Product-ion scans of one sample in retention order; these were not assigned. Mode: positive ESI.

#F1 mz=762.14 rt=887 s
| m/z | rel. int. |
|---|---|
| 305.2222 | 55 |
| 335.2255 | 616 |
| 337.2406 | 84 |
| 473.3885 | 49 |
| 491.4383 | 122 |
| 565.3253 | 210 |
| 583.3820 | 999 |
| 639.8118 | 47 |
| 663.4882 | 42 |
| 727.2336 | 131 |

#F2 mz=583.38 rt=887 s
| m/z | rel. int. |
|---|---|
| 213.0693 | 109 |
| 229.1759 | 90 |
| 231.1430 | 118 |
| 267.2056 | 66 |
| 279.2430 | 71 |
| 321.3273 | 74 |
| 333.3781 | 64 |
| 335.2587 | 248 |
| 455.3629 | 86 |
| 467.3553 | 74 |
| 473.4000 | 288 |
| 485.2983 | 78 |
| 491.4448 | 897 |
| 509.4272 | 243 |
| 527.2678 | 122 |
| 541.5284 | 66 |
| 547.2723 | 65 |
| 565.4671 | 999 |

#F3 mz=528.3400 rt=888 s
| m/z | rel. int. |
|---|---|
| 198.1537 | 104 |
| 315.2475 | 47 |
| 329.1515 | 48 |
| 331.2638 | 126 |
| 343.2579 | 52 |
| 355.3483 | 69 |
| 356.2417 | 139 |
| 371.2062 | 902 |
| 372.2443 | 206 |
| 472.2437 | 349 |
| 473.2508 | 136 |
| 498.2998 | 365 |
| 499.3377 | 174 |
| 510.2428 | 43 |
| 512.2928 | 171 |
| 513.3001 | 999 |
| 514.2816 | 374 |

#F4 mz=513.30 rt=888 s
| m/z | rel. int. |
|---|---|
| 316.3201 | 45 |
| 329.2638 | 108 |
| 343.2645 | 129 |
| 355.2057 | 112 |
| 356.3770 | 59 |
| 456.3327 | 44 |
| 457.2815 | 72 |
| 483.4094 | 67 |
| 497.3543 | 377 |
| 498.3159 | 999 |
| 499.3908 | 330 |

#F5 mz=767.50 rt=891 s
| m/z | rel. int. |
|---|---|
| 489.2314 | 999 |
| 490.2391 | 223 |
| 519.2508 | 571 |
| 520.3384 | 154 |

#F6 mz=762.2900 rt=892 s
| m/z | rel. int. |
|---|---|
| 305.1611 | 45 |
| 335.2141 | 629 |
| 337.3165 | 109 |
| 473.3821 | 46 |
| 491.3545 | 128 |
| 565.3575 | 241 |
| 583.3950 | 999 |
| 727.3644 | 130 |
| 745.2541 | 42 |

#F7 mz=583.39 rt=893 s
| m/z | rel. int. |
|---|---|
| 189.1888 | 52 |
| 211.1816 | 78 |
| 213.1802 | 79 |
| 229.1820 | 65 |
| 313.1934 | 50 |
| 325.3708 | 52 |
| 335.2278 | 253 |
| 337.3721 | 155 |
| 393.2673 | 64 |
| 445.3954 | 52 |
| 459.1793 | 73 |
| 473.4664 | 289 |
| 491.3836 | 736 |
| 509.4066 | 231 |
| 523.4477 | 80 |
| 527.4404 | 80 |
| 547.4025 | 78 |
| 565.3799 | 999 |

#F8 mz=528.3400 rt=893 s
| m/z | rel. int. |
|---|---|
| 198.1161 | 133 |
| 315.1621 | 46 |
| 329.2376 | 59 |
| 331.2216 | 134 |
| 332.2657 | 44 |
| 355.2518 | 75 |
| 356.2959 | 122 |
| 371.2196 | 812 |
| 372.2950 | 243 |
| 472.2997 | 293 |
| 473.2693 | 139 |
| 498.2219 | 406 |
| 499.2488 | 170 |
| 510.2942 | 45 |
| 512.2312 | 189 |
| 513.2560 | 999 |
| 514.3141 | 367 |
| 528.3355 | 207 |

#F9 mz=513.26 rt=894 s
| m/z | rel. int. |
|---|---|
| 184.1628 | 51 |
| 315.2805 | 66 |
| 329.1826 | 109 |
| 343.1962 | 73 |
| 355.2566 | 114 |
| 457.3581 | 79 |
| 458.4128 | 42 |
| 497.2197 | 308 |
| 498.2928 | 999 |
| 499.2924 | 315 |

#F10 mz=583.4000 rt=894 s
| m/z | rel. int. |
|---|---|
| 229.0771 | 86 |
| 231.1227 | 83 |
| 333.2568 | 45 |
| 335.3298 | 203 |
| 337.1088 | 145 |
| 339.2281 | 47 |
| 473.4009 | 160 |
| 474.3265 | 54 |
| 491.3597 | 559 |
| 492.4276 | 148 |
| 499.3766 | 44 |
| 509.4084 | 153 |
| 547.3769 | 70 |
| 555.4252 | 44 |
| 564.3600 | 56 |
| 565.3926 | 999 |
| 566.3528 | 253 |

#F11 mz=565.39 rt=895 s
| m/z | rel. int. |
|---|---|
| 251.1846 | 81 |
| 325.2441 | 60 |
| 337.2557 | 76 |
| 349.2390 | 44 |
| 363.2336 | 51 |
| 431.6817 | 52 |
| 455.3905 | 95 |
| 473.3536 | 309 |
| 474.3793 | 124 |
| 481.2570 | 46 |
| 490.2845 | 62 |
| 491.4210 | 999 |
| 492.3698 | 76 |
| 501.6701 | 58 |
| 509.4195 | 456 |
| 510.4259 | 52 |
| 529.4952 | 45 |
| 547.4239 | 218 |

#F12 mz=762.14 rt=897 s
| m/z | rel. int. |
|---|---|
| 305.1518 | 42 |
| 335.2111 | 580 |
| 337.1769 | 115 |
| 491.4327 | 126 |
| 565.3798 | 210 |
| 583.4319 | 999 |
| 639.7145 | 51 |
| 727.3803 | 139 |

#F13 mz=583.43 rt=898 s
| m/z | rel. int. |
|---|---|
| 213.0980 | 67 |
| 215.0475 | 55 |
| 231.2404 | 56 |
| 239.0515 | 66 |
| 299.1283 | 58 |
| 305.1866 | 53 |
| 335.2974 | 163 |
| 337.2029 | 138 |
| 355.2495 | 56 |
| 367.4006 | 83 |
| 381.3037 | 67 |
| 385.1288 | 56 |
| 409.2623 | 55 |
| 433.3205 | 65 |
| 473.4515 | 230 |
| 491.4281 | 681 |
| 509.5026 | 300 |
| 565.4434 | 999 |

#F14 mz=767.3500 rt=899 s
| m/z | rel. int. |
|---|---|
| 489.2061 | 999 |
| 490.1801 | 246 |
| 519.2350 | 611 |
| 520.3884 | 170 |
| 587.4645 | 58 |

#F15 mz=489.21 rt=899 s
| m/z | rel. int. |
|---|---|
| 184.9308 | 216 |
| 203.0754 | 86 |
| 241.1153 | 239 |
| 241.8427 | 195 |
| 243.0510 | 999 |
| 258.8207 | 136 |
| 271.2191 | 143 |
| 311.3205 | 174 |
| 313.0880 | 44 |
| 327.1526 | 282 |
| 342.2028 | 53 |
| 396.2034 | 61 |
| 411.3343 | 98 |
| 414.7970 | 74 |
| 446.2609 | 77 |

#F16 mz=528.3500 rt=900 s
| m/z | rel. int. |
|---|---|
| 198.1550 | 108 |
| 315.0605 | 45 |
| 329.2137 | 51 |
| 331.2899 | 122 |
| 355.3492 | 80 |
| 356.2000 | 87 |
| 371.2192 | 838 |
| 372.3145 | 258 |
| 472.2502 | 390 |
| 473.3608 | 103 |
| 498.2519 | 395 |
| 499.3719 | 138 |
| 510.3680 | 98 |
| 512.2354 | 253 |
| 513.3035 | 999 |
| 514.3370 | 312 |

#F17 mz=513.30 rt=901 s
| m/z | rel. int. |
|---|---|
| 184.0967 | 43 |
| 198.0436 | 47 |
| 329.2120 | 104 |
| 343.2875 | 113 |
| 355.2126 | 86 |
| 356.3105 | 48 |
| 357.2756 | 42 |
| 457.3072 | 73 |
| 482.1315 | 105 |
| 497.3691 | 220 |
| 498.2871 | 999 |
| 499.3481 | 373 |

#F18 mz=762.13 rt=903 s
| m/z | rel. int. |
|---|---|
| 335.2396 | 543 |
| 337.3100 | 102 |
| 473.3499 | 58 |
| 491.3621 | 114 |
| 565.3522 | 210 |
| 583.4626 | 999 |
| 639.7010 | 52 |
| 727.3294 | 108 |

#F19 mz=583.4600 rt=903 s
| m/z | rel. int. |
|---|---|
| 201.1470 | 60 |
| 231.1648 | 113 |
| 279.2019 | 70 |
| 325.0319 | 70 |
| 335.2681 | 196 |
| 337.3854 | 136 |
| 407.2650 | 63 |
| 409.2183 | 57 |
| 441.2906 | 67 |
| 455.3769 | 56 |
| 473.4787 | 219 |
| 485.5075 | 64 |
| 489.4880 | 57 |
| 491.4191 | 697 |
| 509.2974 | 406 |
| 513.4249 | 54 |
| 547.2757 | 131 |
| 565.4321 | 999 |

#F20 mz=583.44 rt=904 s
| m/z | rel. int. |
|---|---|
| 229.0680 | 59 |
| 231.1569 | 96 |
| 335.2081 | 171 |
| 337.3229 | 98 |
| 339.1988 | 58 |
| 389.3727 | 45 |
| 473.3932 | 187 |
| 474.3536 | 46 |
| 487.3974 | 45 |
| 491.3066 | 519 |
| 492.4919 | 157 |
| 499.3692 | 51 |
| 509.3519 | 153 |
| 513.3302 | 47 |
| 527.3752 | 59 |
| 564.2510 | 47 |
| 565.3606 | 999 |
| 566.3892 | 236 |

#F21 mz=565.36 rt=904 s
| m/z | rel. int. |
|---|---|
| 269.3119 | 57 |
| 313.0438 | 61 |
| 325.3368 | 66 |
| 335.2187 | 129 |
| 361.3790 | 76 |
| 363.3935 | 55 |
| 393.1451 | 58 |
| 403.3531 | 110 |
| 455.4655 | 84 |
| 473.3997 | 602 |
| 474.3868 | 68 |
| 491.3869 | 999 |
| 492.4791 | 268 |
| 505.2202 | 61 |
| 509.3919 | 307 |
| 510.4956 | 108 |
| 524.1360 | 59 |
| 547.2634 | 193 |

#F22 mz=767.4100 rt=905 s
| m/z | rel. int. |
|---|---|
| 489.2324 | 999 |
| 490.2755 | 193 |
| 519.2836 | 583 |
| 520.4079 | 146 |
| 587.2890 | 66 |

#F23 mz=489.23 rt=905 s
| m/z | rel. int. |
|---|---|
| 185.0507 | 164 |
| 186.1073 | 120 |
| 241.0396 | 333 |
| 243.0328 | 999 |
| 244.0581 | 132 |
| 259.0448 | 41 |
| 327.2225 | 145 |
| 341.1222 | 149 |
| 430.5220 | 163 |
| 472.2964 | 72 |

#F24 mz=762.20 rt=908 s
| m/z | rel. int. |
|---|---|
| 305.2362 | 54 |
| 335.2293 | 635 |
| 337.2838 | 106 |
| 473.4359 | 51 |
| 491.3968 | 118 |
| 565.3597 | 244 |
| 583.4260 | 999 |
| 639.7591 | 65 |
| 727.2952 | 109 |

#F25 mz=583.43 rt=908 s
| m/z | rel. int. |
|---|---|
| 229.0977 | 88 |
| 231.2004 | 68 |
| 269.3172 | 57 |
| 305.2549 | 59 |
| 335.3048 | 209 |
| 337.2426 | 77 |
| 353.3552 | 62 |
| 381.2487 | 80 |
| 389.3061 | 77 |
| 393.2599 | 79 |
| 407.3935 | 57 |
| 417.2731 | 75 |
| 473.3316 | 192 |
| 485.2626 | 66 |
| 491.3453 | 772 |
| 499.4754 | 83 |
| 509.4459 | 200 |
| 565.3423 | 999 |

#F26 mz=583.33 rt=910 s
| m/z | rel. int. |
|---|---|
| 211.1700 | 46 |
| 229.1069 | 86 |
| 231.0493 | 99 |
| 335.1999 | 151 |
| 337.2426 | 133 |
| 473.4080 | 155 |
| 474.4105 | 71 |
| 491.3254 | 509 |
| 492.4073 | 170 |
| 499.4901 | 44 |
| 509.3456 | 187 |
| 510.3068 | 55 |
| 513.3886 | 48 |
| 547.4305 | 48 |
| 554.1683 | 49 |
| 555.3640 | 49 |
| 565.3896 | 999 |
| 566.3670 | 250 |

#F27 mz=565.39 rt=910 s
| m/z | rel. int. |
|---|---|
| 171.0068 | 63 |
| 209.1134 | 67 |
| 297.0946 | 77 |
| 317.3026 | 83 |
| 389.2664 | 138 |
| 403.4611 | 86 |
| 445.4541 | 85 |
| 473.3758 | 509 |
| 475.5089 | 74 |
| 481.1669 | 60 |
| 491.3924 | 999 |
| 492.4734 | 195 |
| 493.7164 | 105 |
| 509.4040 | 317 |
| 510.3203 | 138 |
| 529.7088 | 155 |
| 547.3453 | 380 |
| 548.3266 | 69 |

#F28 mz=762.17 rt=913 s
| m/z | rel. int. |
|---|---|
| 305.2538 | 44 |
| 335.2623 | 646 |
| 337.2294 | 95 |
| 473.3569 | 41 |
| 491.3528 | 117 |
| 565.4558 | 228 |
| 583.4294 | 999 |
| 727.3932 | 111 |

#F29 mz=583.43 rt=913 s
| m/z | rel. int. |
|---|---|
| 213.2415 | 80 |
| 228.9317 | 63 |
| 243.3068 | 81 |
| 268.9737 | 57 |
| 335.2093 | 168 |
| 337.3368 | 50 |
| 393.4247 | 70 |
| 403.3767 | 60 |
| 407.3782 | 81 |
| 435.2062 | 51 |
| 445.3967 | 60 |
| 473.3843 | 203 |
| 491.3820 | 580 |
| 509.3472 | 145 |
| 513.2354 | 56 |
| 527.3240 | 65 |
| 547.3481 | 65 |
| 565.4236 | 999 |

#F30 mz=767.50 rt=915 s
| m/z | rel. int. |
|---|---|
| 489.1972 | 999 |
| 490.2580 | 194 |
| 519.2756 | 599 |
| 520.2650 | 146 |
| 587.3254 | 50 |

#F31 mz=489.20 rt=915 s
| m/z | rel. int. |
|---|---|
| 185.0175 | 195 |
| 241.1003 | 44 |
| 243.0198 | 999 |
| 244.0686 | 338 |
| 259.1393 | 58 |
| 271.2032 | 332 |
| 327.2659 | 170 |
| 328.0311 | 55 |
| 381.0775 | 97 |
| 393.0505 | 102 |
| 413.0467 | 101 |
| 415.1432 | 126 |
| 433.2076 | 358 |

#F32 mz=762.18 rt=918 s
| m/z | rel. int. |
|---|---|
| 335.2108 | 601 |
| 337.3628 | 107 |
| 473.4239 | 52 |
| 491.3547 | 133 |
| 565.3192 | 221 |
| 583.4429 | 999 |
| 639.7874 | 45 |
| 727.2659 | 129 |

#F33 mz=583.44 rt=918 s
| m/z | rel. int. |
|---|---|
| 211.1409 | 64 |
| 213.1934 | 66 |
| 228.9951 | 83 |
| 231.1342 | 89 |
| 289.2766 | 93 |
| 335.1816 | 210 |
| 337.3259 | 110 |
| 341.2702 | 64 |
| 395.2551 | 78 |
| 407.3123 | 94 |
| 429.3190 | 78 |
| 463.5457 | 90 |
| 469.3796 | 122 |
| 473.2907 | 371 |
| 491.4313 | 946 |
| 499.4588 | 85 |
| 509.4244 | 163 |
| 565.3983 | 999 |

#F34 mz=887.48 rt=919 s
| m/z | rel. int. |
|---|---|
| 591.2402 | 999 |
| 592.2742 | 277 |
| 606.5615 | 50 |
| 607.9582 | 209 |
| 609.2763 | 748 |
| 610.3889 | 205 |
| 686.3343 | 42 |
| 692.3469 | 107 |
| 693.8959 | 92 |
| 781.6130 | 50 |
| 835.0450 | 44 |
| 855.4896 | 46 |
| 869.4288 | 381 |
| 870.3989 | 277 |
| 885.7330 | 78 |

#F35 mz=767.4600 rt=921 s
| m/z | rel. int. |
|---|---|
| 489.2583 | 999 |
| 490.2145 | 219 |
| 519.2593 | 605 |
| 520.2473 | 132 |
| 587.4166 | 59 |

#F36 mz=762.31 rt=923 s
| m/z | rel. int. |
|---|---|
| 305.2643 | 47 |
| 335.2158 | 630 |
| 337.3385 | 91 |
| 473.4290 | 41 |
| 491.4108 | 115 |
| 565.3552 | 222 |
| 583.3959 | 999 |
| 621.4009 | 57 |
| 719.2950 | 85 |
| 727.3760 | 109 |

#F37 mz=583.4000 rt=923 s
| m/z | rel. int. |
|---|---|
| 211.0436 | 82 |
| 231.1994 | 88 |
| 243.2336 | 100 |
| 265.2692 | 56 |
| 325.2620 | 62 |
| 335.2665 | 188 |
| 337.3572 | 125 |
| 355.3430 | 50 |
| 367.2224 | 68 |
| 393.2458 | 55 |
| 429.2632 | 73 |
| 467.3457 | 64 |
| 473.3600 | 275 |
| 491.4050 | 634 |
| 509.4022 | 176 |
| 513.3345 | 51 |
| 547.4316 | 130 |
| 565.4876 | 999 |

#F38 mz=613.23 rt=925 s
| m/z | rel. int. |
|---|---|
| 537.1549 | 50 |
| 553.1866 | 999 |
| 554.2082 | 205 |
| 581.1611 | 104 |

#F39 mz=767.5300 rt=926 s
| m/z | rel. int. |
|---|---|
| 489.2231 | 999 |
| 490.2145 | 193 |
| 519.2653 | 596 |
| 520.2584 | 126 |
| 587.3655 | 57 |
| 625.4621 | 62 |

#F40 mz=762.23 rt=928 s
| m/z | rel. int. |
|---|---|
| 335.2056 | 616 |
| 337.2017 | 92 |
| 473.3360 | 51 |
| 491.3445 | 143 |
| 565.4842 | 185 |
| 583.4090 | 999 |
| 621.4282 | 143 |
| 622.5512 | 53 |
| 719.3703 | 128 |
| 727.2608 | 111 |

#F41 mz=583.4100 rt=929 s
| m/z | rel. int. |
|---|---|
| 227.1962 | 77 |
| 335.2880 | 236 |
| 337.2506 | 110 |
| 343.3053 | 71 |
| 353.2476 | 62 |
| 381.2456 | 64 |
| 407.4075 | 59 |
| 411.4264 | 55 |
| 417.4184 | 62 |
| 449.7005 | 48 |
| 459.3857 | 76 |
| 473.3954 | 234 |
| 487.3317 | 57 |
| 491.4444 | 585 |
| 509.4178 | 90 |
| 527.4162 | 64 |
| 541.3527 | 69 |
| 565.3489 | 999 |

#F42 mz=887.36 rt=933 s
| m/z | rel. int. |
|---|---|
| 591.1836 | 999 |
| 592.2708 | 191 |
| 606.6542 | 45 |
| 607.3771 | 49 |
| 608.2195 | 41 |
| 609.2161 | 742 |
| 610.3311 | 170 |
| 869.3910 | 346 |
| 870.3918 | 112 |

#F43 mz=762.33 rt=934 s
| m/z | rel. int. |
|---|---|
| 305.2295 | 47 |
| 335.2116 | 684 |
| 337.2725 | 88 |
| 491.3532 | 137 |
| 565.4595 | 238 |
| 583.4052 | 999 |
| 621.4715 | 92 |
| 719.4563 | 166 |
| 720.4600 | 60 |
| 727.2446 | 124 |
| 745.4157 | 40 |

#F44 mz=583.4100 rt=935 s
| m/z | rel. int. |
|---|---|
| 211.2387 | 60 |
| 225.1841 | 57 |
| 231.1526 | 51 |
| 255.1460 | 54 |
| 263.2230 | 46 |
| 335.3483 | 103 |
| 337.3609 | 119 |
| 353.3710 | 50 |
| 381.3224 | 67 |
| 393.1323 | 78 |
| 407.3438 | 61 |
| 463.5173 | 68 |
| 473.3303 | 284 |
| 491.3558 | 739 |
| 499.4826 | 51 |
| 509.4434 | 170 |
| 513.4415 | 49 |
| 565.4567 | 999 |

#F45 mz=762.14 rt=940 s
| m/z | rel. int. |
|---|---|
| 335.2751 | 637 |
| 337.1823 | 106 |
| 473.3486 | 42 |
| 491.3278 | 117 |
| 565.3915 | 245 |
| 583.4525 | 999 |
| 619.4271 | 68 |
| 621.4903 | 152 |
| 717.3370 | 110 |
| 718.3336 | 42 |
| 719.3962 | 150 |
| 727.3952 | 157 |
| 745.3294 | 43 |

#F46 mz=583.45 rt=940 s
| m/z | rel. int. |
|---|---|
| 173.0566 | 54 |
| 231.0547 | 59 |
| 239.1546 | 57 |
| 317.1770 | 69 |
| 335.2864 | 137 |
| 337.3790 | 142 |
| 339.3745 | 56 |
| 355.3065 | 68 |
| 393.3917 | 132 |
| 395.4203 | 55 |
| 407.2957 | 94 |
| 429.4738 | 59 |
| 449.4797 | 67 |
| 473.4414 | 243 |
| 491.3450 | 845 |
| 499.3179 | 95 |
| 509.4263 | 400 |
| 565.3641 | 999 |

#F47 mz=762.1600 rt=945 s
| m/z | rel. int. |
|---|---|
| 305.2437 | 55 |
| 335.1843 | 711 |
| 337.3187 | 120 |
| 473.3691 | 65 |
| 491.3702 | 154 |
| 565.3456 | 246 |
| 583.3582 | 999 |
| 619.4332 | 64 |
| 621.4636 | 241 |
| 622.4986 | 50 |
| 717.3438 | 103 |
| 718.4221 | 41 |
| 719.3815 | 237 |
| 720.5521 | 71 |
| 727.2932 | 143 |

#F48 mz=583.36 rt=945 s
| m/z | rel. int. |
|---|---|
| 213.1062 | 67 |
| 229.2032 | 61 |
| 249.1202 | 58 |
| 317.3447 | 80 |
| 335.2902 | 142 |
| 337.2692 | 78 |
| 363.2694 | 102 |
| 381.3120 | 124 |
| 405.3536 | 67 |
| 415.3171 | 65 |
| 455.3409 | 68 |
| 467.4456 | 72 |
| 473.3337 | 258 |
| 491.3333 | 763 |
| 509.3585 | 199 |
| 513.3790 | 114 |
| 527.3030 | 68 |
| 565.4388 | 999 |

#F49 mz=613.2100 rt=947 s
| m/z | rel. int. |
|---|---|
| 537.2120 | 57 |
| 553.1712 | 999 |
| 554.1545 | 300 |
| 581.1176 | 106 |

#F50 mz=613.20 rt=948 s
| m/z | rel. int. |
|---|---|
| 537.1276 | 46 |
| 553.1834 | 999 |
| 554.2408 | 212 |
| 581.2241 | 121 |

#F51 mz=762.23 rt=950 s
| m/z | rel. int. |
|---|---|
| 305.1570 | 48 |
| 335.2598 | 647 |
| 337.3287 | 82 |
| 491.4373 | 161 |
| 565.3682 | 286 |
| 583.4725 | 999 |
| 619.4188 | 93 |
| 620.4160 | 44 |
| 621.4680 | 277 |
| 622.5975 | 113 |
| 717.4578 | 139 |
| 718.4856 | 53 |
| 719.4270 | 342 |
| 720.3838 | 76 |
| 727.3053 | 149 |

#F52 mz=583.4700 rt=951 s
| m/z | rel. int. |
|---|---|
| 187.1272 | 92 |
| 257.2323 | 68 |
| 325.1353 | 67 |
| 335.3723 | 206 |
| 337.2582 | 119 |
| 341.3862 | 65 |
| 347.1281 | 54 |
| 359.3420 | 59 |
| 369.2274 | 62 |
| 435.1998 | 72 |
| 473.3040 | 262 |
| 491.3566 | 590 |
| 499.0876 | 82 |
| 509.3152 | 101 |
| 527.3217 | 79 |
| 547.2308 | 86 |
| 555.4145 | 66 |
| 565.4355 | 999 |

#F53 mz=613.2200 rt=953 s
| m/z | rel. int. |
|---|---|
| 537.1057 | 44 |
| 553.2089 | 999 |
| 554.1935 | 287 |
| 581.1180 | 102 |

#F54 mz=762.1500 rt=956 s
| m/z | rel. int. |
|---|---|
| 305.2741 | 58 |
| 335.3110 | 736 |
| 337.3457 | 106 |
| 473.4284 | 58 |
| 491.3966 | 100 |
| 565.3853 | 223 |
| 583.3763 | 999 |
| 619.3965 | 143 |
| 620.5710 | 83 |
| 621.3955 | 343 |
| 622.4980 | 97 |
| 717.3417 | 183 |
| 718.5866 | 110 |
| 719.4350 | 288 |
| 720.3918 | 100 |
| 727.2653 | 135 |

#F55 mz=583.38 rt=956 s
| m/z | rel. int. |
|---|---|
| 229.1255 | 61 |
| 231.1761 | 60 |
| 317.2417 | 60 |
| 335.2401 | 146 |
| 337.3681 | 81 |
| 353.3020 | 56 |
| 367.1860 | 52 |
| 393.3506 | 72 |
| 395.2614 | 98 |
| 407.3611 | 82 |
| 421.1985 | 49 |
| 473.3737 | 120 |
| 491.4572 | 788 |
| 509.4514 | 182 |
| 513.1161 | 63 |
| 541.4716 | 63 |
| 547.3023 | 61 |
| 565.4752 | 999 |

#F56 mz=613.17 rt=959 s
| m/z | rel. int. |
|---|---|
| 537.2856 | 48 |
| 553.2011 | 999 |
| 554.1324 | 233 |
| 581.2300 | 105 |

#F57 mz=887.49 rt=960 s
| m/z | rel. int. |
|---|---|
| 591.2465 | 999 |
| 592.2823 | 134 |
| 609.2635 | 772 |
| 610.2885 | 147 |
| 869.3480 | 456 |
| 870.3767 | 89 |

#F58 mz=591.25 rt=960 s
| m/z | rel. int. |
|---|---|
| 515.3564 | 161 |
| 516.1294 | 54 |
| 531.1581 | 999 |
| 532.2768 | 366 |
| 559.2041 | 418 |
| 560.2735 | 94 |

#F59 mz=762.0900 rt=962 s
| m/z | rel. int. |
|---|---|
| 305.2129 | 43 |
| 335.2067 | 657 |
| 337.2398 | 94 |
| 473.4103 | 43 |
| 491.4511 | 118 |
| 565.4262 | 196 |
| 583.4242 | 999 |
| 619.4106 | 162 |
| 620.6599 | 118 |
| 621.4153 | 331 |
| 717.3193 | 219 |
| 718.3639 | 89 |
| 719.4609 | 189 |
| 727.4364 | 87 |

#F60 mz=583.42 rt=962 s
| m/z | rel. int. |
|---|---|
| 229.1717 | 52 |
| 231.2030 | 50 |
| 321.3181 | 93 |
| 335.2245 | 164 |
| 353.1735 | 67 |
| 395.3552 | 57 |
| 421.1500 | 81 |
| 435.4210 | 52 |
| 455.3813 | 63 |
| 459.2656 | 80 |
| 473.4438 | 228 |
| 491.3386 | 997 |
| 499.2855 | 138 |
| 501.1683 | 50 |
| 509.5413 | 288 |
| 523.2949 | 57 |
| 527.4210 | 102 |
| 565.3832 | 999 |

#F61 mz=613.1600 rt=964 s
| m/z | rel. int. |
|---|---|
| 537.2156 | 49 |
| 553.1768 | 999 |
| 554.2535 | 283 |
| 581.1723 | 108 |

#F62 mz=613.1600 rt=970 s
| m/z | rel. int. |
|---|---|
| 537.1461 | 62 |
| 553.1997 | 999 |
| 554.2650 | 222 |
| 581.1432 | 104 |

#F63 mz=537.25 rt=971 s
| m/z | rel. int. |
|---|---|
| 177.0096 | 257 |
| 221.0230 | 177 |
| 238.9491 | 83 |
| 255.0631 | 136 |
| 265.0657 | 75 |
| 299.1744 | 241 |
| 309.0205 | 117 |
| 327.1921 | 999 |
| 343.2531 | 424 |
| 405.4462 | 87 |
| 449.2395 | 218 |
| 493.3578 | 114 |

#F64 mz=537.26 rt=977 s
| m/z | rel. int. |
|---|---|
| 177.0640 | 267 |
| 221.1217 | 219 |
| 239.0930 | 57 |
| 255.1788 | 119 |
| 264.9910 | 113 |
| 283.0647 | 92 |
| 299.1298 | 368 |
| 309.1461 | 101 |
| 327.2035 | 999 |
| 343.0932 | 664 |
| 449.2840 | 231 |
| 493.3580 | 136 |

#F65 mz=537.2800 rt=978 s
| m/z | rel. int. |
|---|---|
| 177.0479 | 272 |
| 221.1064 | 159 |
| 239.1528 | 67 |
| 255.1121 | 74 |
| 265.1264 | 87 |
| 299.0865 | 290 |
| 309.0859 | 96 |
| 327.1463 | 999 |
| 343.1387 | 580 |
| 449.3191 | 261 |
| 493.2872 | 220 |
| 519.2242 | 45 |

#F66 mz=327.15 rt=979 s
| m/z | rel. int. |
|---|---|
| 133.0060 | 999 |
| 177.0971 | 538 |
| 220.9934 | 162 |
| 239.1019 | 233 |
| 283.1739 | 246 |
| 309.1747 | 157 |

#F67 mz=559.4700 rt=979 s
| m/z | rel. int. |
|---|---|
| 271.1667 | 158 |
| 280.3164 | 129 |
| 331.1077 | 196 |
| 399.2227 | 152 |
| 472.3177 | 126 |
| 499.3958 | 292 |
| 502.1201 | 169 |
| 515.2751 | 367 |
| 516.4799 | 218 |
| 524.5810 | 112 |
| 528.3311 | 188 |
| 530.5431 | 181 |
| 531.1987 | 132 |
| 540.7567 | 461 |
| 541.4018 | 999 |
| 542.4367 | 927 |
| 543.1541 | 228 |
| 549.4298 | 277 |

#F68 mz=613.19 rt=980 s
| m/z | rel. int. |
|---|---|
| 537.0988 | 59 |
| 553.1684 | 999 |
| 554.1461 | 354 |
| 581.1373 | 108 |
| 582.2463 | 50 |

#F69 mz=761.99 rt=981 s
| m/z | rel. int. |
|---|---|
| 305.2146 | 46 |
| 335.2526 | 711 |
| 337.3149 | 160 |
| 491.3300 | 105 |
| 565.3981 | 270 |
| 583.3351 | 999 |
| 619.5100 | 203 |
| 620.3881 | 57 |
| 621.5249 | 234 |
| 639.6904 | 81 |
| 717.3762 | 155 |
| 718.4095 | 92 |
| 719.4021 | 179 |
| 725.4720 | 76 |
| 727.2426 | 122 |
| 744.5078 | 109 |
| 745.4460 | 61 |

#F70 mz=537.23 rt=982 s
| m/z | rel. int. |
|---|---|
| 177.0897 | 256 |
| 221.0733 | 214 |
| 239.1949 | 57 |
| 255.1525 | 130 |
| 265.1035 | 74 |
| 283.1354 | 74 |
| 299.1555 | 357 |
| 309.2209 | 99 |
| 327.1254 | 999 |
| 343.1069 | 609 |
| 449.3701 | 274 |
| 493.3863 | 211 |

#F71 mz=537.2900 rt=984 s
| m/z | rel. int. |
|---|---|
| 176.9711 | 256 |
| 221.0633 | 186 |
| 239.1546 | 51 |
| 255.0660 | 87 |
| 265.0312 | 107 |
| 281.2964 | 42 |
| 283.1810 | 63 |
| 299.1340 | 307 |
| 309.1934 | 79 |
| 327.1425 | 999 |
| 343.1243 | 534 |
| 449.2840 | 232 |
| 493.3840 | 122 |

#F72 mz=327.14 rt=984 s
| m/z | rel. int. |
|---|---|
| 133.0230 | 999 |
| 177.0617 | 431 |
| 221.0227 | 244 |
| 239.1437 | 166 |
| 265.1606 | 45 |
| 283.1732 | 240 |
| 309.0374 | 107 |

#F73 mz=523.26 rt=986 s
| m/z | rel. int. |
|---|---|
| 177.0486 | 204 |
| 221.0832 | 175 |
| 239.1609 | 60 |
| 241.1891 | 63 |
| 265.0995 | 66 |
| 283.0507 | 70 |
| 285.2194 | 235 |
| 309.0936 | 102 |
| 327.1937 | 999 |
| 329.0594 | 476 |
| 435.2080 | 198 |
| 479.2119 | 139 |

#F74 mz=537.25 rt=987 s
| m/z | rel. int. |
|---|---|
| 176.9747 | 232 |
| 221.1354 | 206 |
| 239.1713 | 65 |
| 255.2158 | 128 |
| 264.9942 | 81 |
| 283.2341 | 111 |
| 299.1823 | 324 |
| 309.1186 | 101 |
| 327.1488 | 999 |
| 343.0544 | 611 |
| 449.2980 | 256 |
| 493.2287 | 224 |

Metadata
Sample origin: Picocystis sp.
MS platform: LTQ XL
Preparation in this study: Total lipid extracts of phytoplankton cultures analysed by LC-MS on an LTQ XL in positive ion mode.
Study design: Total lipid extracts of five marine eukaryotic phytoplankton cultures were profiled by intact polar lipid mass spectrometry in positive mode. The design compares lipid profiles across different phytoplankton species, with one Pelagomonas culture grown without iron.
Strain: SENEW1
Extract: total lipid extract
Method: LTQ XL, positive mode
Study: Eukaryotic marine phytoplankton cultures total lipid extracts positive mode
